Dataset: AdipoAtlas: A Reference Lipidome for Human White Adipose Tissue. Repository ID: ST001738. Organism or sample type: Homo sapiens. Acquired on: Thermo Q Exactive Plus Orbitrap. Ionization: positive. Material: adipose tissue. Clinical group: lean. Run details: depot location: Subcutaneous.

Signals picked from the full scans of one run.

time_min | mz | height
35.90 | 226.952 | 4.5e6
35.95 | 149.023 | 3.4e6
35.95 | 177.055 | 2.1e6
35.95 | 125.986 | 1.7e6
35.95 | 216.085 | 1.5e7
35.95 | 118.087 | 1.9e6
35.96 | 158.027 | 2.8e7
35.96 | 141.000 | 7.7e6
35.97 | 103.956 | 4.0e6
35.98 | 149.023 | 3.5e6
36.01 | 149.023 | 3.2e6
36.01 | 214.084 | 2.5e6
36.01 | 164.013 | 2.4e6
36.01 | 125.986 | 1.8e6
36.05 | 177.055 | 2.0e6
36.06 | 103.956 | 4.1e6
36.07 | 141.000 | 7.7e6
36.07 | 159.030 | 1.7e6
36.08 | 118.087 | 1.6e6
36.08 | 199.189 | 2.0e6
36.08 | 105.954 | 1.9e6
36.10 | 144.982 | 1.7e7
36.10 | 146.980 | 7.7e6
36.10 | 103.956 | 4.2e6
36.14 | 103.132 | 9.2e6
36.16 | 125.986 | 1.8e6
36.18 | 141.000 | 8.2e6
36.18 | 214.084 | 2.3e6
36.20 | 199.189 | 1.9e6
36.21 | 158.027 | 2.6e7
36.21 | 212.074 | 2.1e6
36.21 | 159.030 | 1.7e6
36.22 | 149.023 | 3.5e6
36.27 | 159.030 | 1.7e6
36.29 | 149.023 | 3.4e6
36.29 | 105.954 | 2.0e6
36.30 | 141.000 | 7.8e6
36.33 | 141.000 | 8.0e6
36.33 | 149.023 | 3.2e6
36.39 | 158.027 | 2.7e7
